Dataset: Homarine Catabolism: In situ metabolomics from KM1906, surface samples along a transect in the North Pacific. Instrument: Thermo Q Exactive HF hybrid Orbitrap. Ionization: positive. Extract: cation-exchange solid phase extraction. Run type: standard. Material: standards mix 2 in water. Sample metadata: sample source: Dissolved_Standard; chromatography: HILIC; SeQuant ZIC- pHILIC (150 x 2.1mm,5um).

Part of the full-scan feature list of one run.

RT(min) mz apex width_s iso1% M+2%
1.62 156.102 2.7e4 22 - -
1.63 364.197 1.4e5 11 - -
1.63 183.078 1.3e5 8 - -
1.63 420.171 1.3e5 20 43 -
1.63 262.129 1.1e5 10 - -
1.63 432.171 1.0e5 16 - -
1.63 204.123 9.5e4 8 - -
1.63 392.197 8.3e4 18 - -
1.63 422.265 8.2e4 9 - -
1.63 218.139 8.0e4 10 - -
1.63 421.239 6.3e4 17 - -
1.63 405.180 5.5e4 14 - -
1.63 450.182 5.1e4 19 - -
1.63 346.223 4.8e4 17 - -
1.63 465.230 3.8e4 10 - -
1.63 394.208 3.5e4 9 - -
1.63 366.213 3.4e4 7 - -
1.63 262.144 3.1e4 6 - -
1.63 414.161 2.9e4 12 - -
1.65 316.212 1.9e5 12 18 -
1.65 175.179 1.4e5 8 - -
1.65 292.176 1.3e5 14 - -
1.65 448.234 1.1e5 15 38 -
1.65 187.097 1.1e5 8 - -
1.65 115.039 8.5e4 8 - -
1.65 322.150 7.4e4 12 - -
1.65 495.240 7.0e4 17 - -
1.65 123.081 5.1e4 23 - -
1.65 201.113 4.5e4 7 - -
1.65 262.218 4.4e4 7 - -
1.65 191.164 4.3e4 11 - -
1.65 420.200 4.3e4 14 - -
1.65 363.135 4.3e4 14 - -
1.65 302.197 3.7e4 10 - -
1.65 105.034 3.5e4 30 - -
1.65 211.170 3.4e4 32 - -
1.65 236.150 3.2e4 6 - -
1.65 274.165 3.1e4 8 - -
1.65 225.149 3.0e4 10 - -
1.65 258.207 3.0e4 24 - -
1.66 349.119 8.4e4 12 - -
1.66 448.166 7.5e4 19 - -
1.66 331.108 7.4e4 11 - -
1.66 89.071 5.2e4 12 - -
1.66 188.128 4.6e4 26 - -
1.66 402.161 4.4e4 14 - -
1.66 171.154 4.2e4 4 - -
1.66 247.181 4.0e4 13 - -
1.66 144.081 4.0e4 21 - -
1.66 231.123 3.9e4 16 - -
1.66 360.202 3.8e4 13 - -
1.66 460.166 3.8e4 8 - -
1.66 288.181 3.5e4 15 - -
1.66 93.045 2.9e4 24 - -
1.68 248.150 1.6e5 19 - -
1.68 285.141 1.1e5 13 - -
1.68 279.094 1.0e5 14 - -
1.68 250.165 9.6e4 10 - -
1.68 241.134 8.5e4 13 - -
1.68 188.071 8.3e4 14 - -
1.68 145.123 7.4e4 10 - -
1.68 205.107 5.8e4 5 - -
1.68 206.103 5.3e4 9 - -
1.68 348.191 5.1e4 8 - -
1.68 191.111 4.1e4 17 - -
1.68 278.196 3.7e4 7 - -
1.68 330.228 3.6e4 10 - -
1.69 252.217 1.7e5 8 - -
1.69 266.243 1.3e5 9 - -
1.69 230.140 8.6e4 145 - -
1.69 129.091 8.2e4 11 - -
1.69 438.261 7.1e4 11 - -
1.69 271.116 6.9e4 8 - -
1.69 71.050 6.8e4 21 - -
1.69 283.118 6.5e4 20 - -
1.69 232.155 6.4e4 19 - -
1.69 203.175 4.4e4 5 - -
1.69 109.065 3.9e4 6 - -
1.69 239.128 3.7e4 21 - -
1.71 165.195 1.5e5 8 - -
1.71 102.056 1.3e5 10 - -
1.71 119.071 1.2e5 7 - -
1.71 235.137 1.0e5 13 - -
1.71 85.065 9.3e4 13 - -
1.71 201.076 9.0e4 10 - -
1.71 97.065 6.4e4 12 - -
1.71 462.182 6.3e4 18 - -
1.71 401.099 5.0e4 5 - -
1.71 169.086 4.9e4 18 - -
1.71 200.128 4.5e4 16 - -
1.71 234.186 4.4e4 93 - -
1.71 93.071 4.2e4 13 - -
1.71 476.161 4.1e4 11 - -
1.71 141.091 4.1e4 43 - -
1.71 131.086 3.9e4 6 - -
1.71 169.123 3.9e4 16 - -
1.71 211.097 3.9e4 19 - -
1.71 227.315 3.7e4 23 - -
1.71 198.149 3.3e4 12 - -
1.72 89.060 1.2e5 12 - -
1.72 180.160 1.2e5 9 - -
1.72 128.071 1.1e5 13 - -
1.72 197.118 1.1e5 17 - -
1.72 107.071 9.3e4 16 - -
1.72 109.102 9.1e4 24 - -
1.72 408.193 8.8e4 16 - -
1.72 266.160 8.8e4 17 - -
1.72 260.186 7.7e4 16 - -
1.72 111.081 7.3e4 13 - -
1.72 113.060 7.3e4 11 - -
1.72 183.066 6.1e4 8 - -
1.72 680.482 5.8e4 68 - -
1.72 172.097 5.2e4 17 - -
1.72 153.091 4.8e4 34 - -
1.72 244.155 4.3e4 6 - -
1.74 216.123 1.4e5 13 - -
1.74 306.191 1.3e5 10 - -
1.74 103.040 1.2e5 8 - -
1.74 197.165 1.1e5 9 - -
1.74 391.129 7.2e4 17 - -
1.74 245.114 7.2e4 5 - -
1.74 370.096 6.7e4 10 - -
1.74 186.953 5.8e4 128 - -
1.74 215.128 5.5e4 20 - -
1.74 125.096 4.9e4 37 - -
1.74 160.076 4.3e4 20 - -
1.74 475.298 4.3e4 45 - -
1.74 149.117 3.3e4 6 - -
1.75 95.086 1.7e5 26 - -
1.75 362.181 1.2e5 16 - -
1.75 305.129 1.0e5 17 - -
1.75 229.107 7.9e4 8 - -
1.75 297.095 7.2e4 11 - -
1.75 252.106 7.2e4 7 - -
1.75 262.071 5.6e4 8 - -
1.75 419.316 5.0e4 90 - -
1.75 171.102 5.0e4 14 - -
1.75 199.097 4.9e4 12 - -
1.75 316.285 4.2e4 28 - -
1.75 181.123 3.9e4 26 - -
1.77 257.108 1.6e5 14 - -
1.77 144.045 1.5e5 13 - -
1.77 350.218 1.3e5 8 - -
1.77 151.179 1.2e5 9 - -
1.77 341.091 6.5e4 14 - -
1.77 203.139 5.0e4 128 - -
1.77 150.092 3.7e4 15 - -
1.78 69.034 8.2e4 6 - -
1.78 315.076 6.5e4 11 - -
1.78 241.105 6.1e4 10 - -
1.78 73.066 5.5e4 27 - -
1.78 179.118 4.1e4 6 - -
1.78 480.248 3.6e4 7 - -
1.80 157.134 1.7e5 10 - -
1.80 308.177 1.6e5 13 - -
1.80 259.118 1.3e5 7 - -
1.80 155.071 8.6e4 7 - -
1.80 272.970 6.7e4 133 - -
1.80 382.177 4.9e4 16 - -
1.80 270.078 3.4e4 5 - -
1.80 169.050 3.4e4 14 - -
1.80 159.031 3.0e4 6 - -
1.81 350.183 1.7e5 24 - -
1.81 251.139 1.6e5 10 - -
1.81 276.181 6.5e4 34 - -
1.81 243.085 6.2e4 6 - -
1.81 221.122 5.7e4 18 - -
1.81 307.097 5.2e4 12 - -
1.81 170.060 5.0e4 14 - -
1.81 379.129 4.7e4 8 - -
1.81 98.061 4.4e4 15 - -
1.81 185.173 4.3e4 32 - -
1.81 208.170 4.3e4 37 - -
1.81 143.107 3.8e4 13 - -
1.81 186.113 3.8e4 9 - -
1.81 388.212 3.8e4 30 - -
1.81 67.042 3.7e4 10 - -
1.81 366.374 3.5e4 7 - -
1.81 113.097 3.4e4 7 - -
1.81 424.166 3.2e4 9 - -
1.83 158.081 1.4e5 9 - -
1.83 257.100 9.5e4 12 - -
1.83 252.144 8.9e4 8 - -
1.83 260.114 7.9e4 6 - -
1.83 432.281 5.0e4 9 - -
1.83 288.145 4.8e4 8 - -
1.83 155.107 3.7e4 29 - -
1.83 262.144 3.6e4 25 - -
1.83 198.128 3.5e4 19 - -
1.83 168.139 3.2e4 5 - -
1.84 479.245 9.9e4 19 - -
1.84 237.104 5.0e4 8 - -
1.84 199.133 3.8e4 6 - -
1.86 156.139 1.7e5 129 - -
1.86 229.172 1.6e5 12 - -
1.86 198.186 8.0e4 16 - -
1.86 285.103 7.3e4 25 - -
1.86 227.184 6.3e4 19 - -
1.86 245.195 4.0e4 27 - -
1.86 208.935 3.8e4 22 - -
1.86 309.180 3.3e4 6 - -
1.88 321.124 1.1e5 13 - -
1.88 182.222 1.0e5 6 - -
1.88 178.190 9.6e4 6 - -
1.88 135.102 7.3e4 124 - -
1.88 117.103 6.5e4 11 - -
1.88 200.968 6.1e4 29 - -
1.88 317.092 5.9e4 18 - -
1.88 222.097 5.8e4 6 - -
1.88 232.061 5.8e4 6 - -
1.88 388.255 5.6e4 10 - -
1.88 286.181 5.5e4 11 - -
1.88 398.995 4.7e4 30 - -
1.88 494.172 4.6e4 12 - -
1.88 464.375 4.3e4 32 - -
1.88 167.093 3.8e4 11 - -
1.88 371.328 3.8e4 28 - -
1.88 246.243 3.7e4 14 - -
1.88 274.165 3.6e4 9 - -
1.88 294.207 3.1e4 24 - -
1.88 93.045 3.1e4 7 - -
1.88 447.348 2.8e4 8 - -
1.89 128.107 1.3e5 12 - -
1.89 332.171 1.0e5 14 - -
1.89 108.081 4.4e4 22 - -
1.89 220.182 4.3e4 5 - -
1.89 354.052 3.9e4 21 - -
1.89 104.108 3.9e4 35 - -
1.89 663.455 3.8e4 19 - -
1.89 437.266 3.8e4 7 - -
1.89 191.111 3.8e4 5 - -
1.89 91.042 3.3e4 22 - -
1.89 288.254 3.2e4 20 - -
1.91 273.103 1.6e5 20 - -
1.91 261.103 7.4e4 17 - -
1.91 344.229 7.2e4 9 - -
1.91 395.239 5.5e4 13 - -
1.91 180.102 4.8e4 13 - -
1.91 498.182 4.6e4 7 - -
1.91 182.166 4.4e4 48 - -
1.91 89.071 4.3e4 15 - -
1.91 351.135 4.0e4 16 - -
1.91 332.186 3.3e4 21 - -
1.91 438.380 3.3e4 21 - -
1.92 337.119 1.3e5 18 - -
1.92 181.015 5.4e4 127 - -
1.92 299.082 5.1e4 20 - -
1.92 438.213 5.0e4 6 - -
1.92 357.968 3.3e4 12 - -
1.92 183.102 3.1e4 28 - -
1.92 166.050 2.7e4 17 - -
1.94 250.165 9.5e4 8 - -
1.94 384.359 3.9e4 32 - -
1.95 205.107 9.3e4 6 - -
1.95 192.113 8.3e4 11 - -
1.95 407.124 6.4e4 13 - -
1.95 127.076 5.8e4 26 - -
1.95 245.102 4.8e4 11 - -
1.95 111.117 4.6e4 7 - -
1.95 188.103 3.7e4 7 - -
1.95 340.349 3.3e4 21 - -
1.95 122.060 3.1e4 21 - -
1.95 158.165 3.1e4 6 - -
1.95 176.128 3.0e4 5 - -
1.95 185.117 2.9e4 17 - -
1.95 239.120 2.7e4 14 - -
1.95 432.388 2.7e4 21 - -
1.97 302.197 1.3e5 8 - -
1.97 300.202 9.3e4 7 - -
1.97 320.135 8.3e4 6 - -
1.97 230.175 6.2e4 23 - -
1.97 148.097 6.0e4 6 - -
1.97 335.103 5.3e4 16 - -
1.97 356.080 5.0e4 7 - -
1.97 283.176 4.1e4 7 - -
1.97 384.403 4.1e4 22 - -
1.97 74.024 3.9e4 5 - -
1.97 228.233 3.8e4 21 - -
1.97 363.134 3.5e4 12 - -
1.97 274.106 3.3e4 16 - -
1.97 251.992 2.6e4 17 - -
1.97 164.137 2.5e4 17 - -
1.98 277.098 1.4e5 13 20 -
1.98 316.005 1.0e5 8 - -
1.98 262.129 6.9e4 8 - -
1.98 143.107 5.0e4 11 - -
1.98 126.092 4.0e4 16 - -
1.98 105.055 3.9e4 5 - -
1.98 233.073 3.0e4 8 - -
1.98 268.155 2.5e4 8 - -
1.98 105.034 2.5e4 16 - -
1.98 366.374 2.5e4 11 - -
2.00 290.160 1.4e5 7 - -
2.00 286.021 1.3e5 7 - -
2.00 192.160 1.0e5 8 - -
2.00 348.166 7.6e4 10 - -
2.00 212.165 7.6e4 15 - -
2.00 352.161 4.8e4 5 - -
2.00 357.087 4.6e4 9 - -
2.00 227.212 4.1e4 28 - -
2.00 326.060 4.1e4 4 - -
2.00 324.217 4.1e4 26 - -
2.00 521.360 3.9e4 11 - -
2.00 162.009 2.7e4 17 - -
2.01 328.058 5.5e4 5 - -
2.01 308.170 4.8e4 12 - -
2.01 117.066 2.6e4 8 - -
2.01 139.076 2.5e4 15 - -
2.01 261.243 2.5e4 10 - -
2.03 153.159 3.4e4 15 - -
2.03 156.048 2.9e4 5 - -
2.04 205.190 1.4e5 6 - -
2.04 219.175 1.4e5 6 - -
2.04 329.223 4.8e4 16 - -
2.04 148.040 4.3e4 11 - -
2.04 222.194 4.2e4 5 - -
2.04 167.093 3.5e4 6 - -
2.04 344.317 3.2e4 12 - -
2.04 437.346 2.7e4 6 - -
2.04 153.128 2.5e4 7 - -
2.06 239.149 1.1e5 7 - -
2.06 392.161 8.3e4 8 - -
2.06 109.077 8.1e4 8 - -
2.06 220.182 7.4e4 7 - -
2.06 89.080 5.6e4 20 - -
2.06 239.195 4.9e4 6 - -
2.06 201.076 3.5e4 11 - -
2.06 536.166 3.5e4 6 - -
2.06 307.108 3.3e4 20 - -
2.06 66.035 3.2e4 10 - -
2.06 191.118 3.0e4 7 - -
2.06 169.050 2.8e4 9 - -
2.06 136.076 2.7e4 16 - -
2.07 99.092 2.9e4 13 - -
2.07 165.091 2.5e4 10 - -
2.09 343.108 6.9e4 11 - -
2.09 174.149 6.3e4 10 - -
2.09 227.201 3.4e4 21 - -
2.09 174.088 3.2e4 5 - -
2.09 185.154 2.7e4 6 - -
2.11 333.124 1.1e5 12 - -
2.11 406.177 3.3e4 7 - -
2.11 99.045 3.2e4 10 - -
2.11 258.207 2.7e4 17 - -
2.11 61.049 2.6e4 8 - -
2.12 213.076 1.8e5 6 - -
2.12 304.176 7.9e4 7 - -
2.12 378.182 6.5e4 11 - -
2.12 208.935 3.5e4 8 - -
2.12 198.128 3.2e4 15 - -
2.14 253.069 1.1e5 6 - -
2.14 147.102 9.4e4 6 - -
2.14 85.066 5.8e4 17 - -
2.14 174.055 2.9e4 8 - -
2.14 139.050 2.9e4 14 - -
2.15 195.069 1.2e5 6 - -
2.15 192.066 4.5e4 6 - -
2.15 295.079 2.9e4 6 - -
2.15 229.073 2.5e4 8 - -
2.15 142.086 2.4e4 13 - -
2.17 120.081 1.6e5 6 - -
2.17 208.097 1.6e5 6 - -
2.17 166.087 8.4e4 7 - -
2.17 253.155 3.6e4 4 - -
2.17 71.050 3.2e4 10 - -
2.18 198.149 7.7e4 8 - -
2.18 189.114 6.6e4 36 - -
2.18 216.160 5.2e4 6 - -
2.18 155.064 4.0e4 7 - -
2.18 336.166 3.8e4 4 - -
2.18 123.056 3.3e4 7 - -
2.18 170.154 2.6e4 12 - -
2.18 216.066 2.5e4 7 - -
2.20 292.155 1.5e5 6 - -
2.20 236.113 1.5e5 6 - -
2.20 382.141 1.0e5 8 27 -
2.20 365.114 9.9e4 7 - -
2.20 330.192 7.2e4 5 - -
2.20 356.161 6.5e4 5 - -
2.20 222.053 5.6e4 5 - -
2.20 296.171 4.9e4 4 - -
2.20 331.108 4.7e4 20 - -
2.20 387.096 3.9e4 6 - -
2.20 313.176 3.5e4 23 - -
2.20 77.039 2.6e4 5 - -
2.20 123.117 2.5e4 12 - -
2.21 241.069 1.4e5 5 - -
2.21 311.103 1.4e5 5 - -
2.21 120.066 1.3e5 5 - -
2.21 198.053 1.3e5 5 - -
2.21 191.029 9.3e4 5 - -
2.21 162.113 8.6e4 5 - -
2.21 226.084 6.8e4 5 - -
2.21 158.165 2.8e4 10 - -
2.23 147.066 1.2e5 4 - -
2.23 100.040 3.9e4 23 - -
2.23 285.134 3.6e4 4 - -
2.23 258.280 3.0e4 7 - -
2.24 110.061 1.3e5 11 - -
2.24 227.176 8.4e4 9 - -
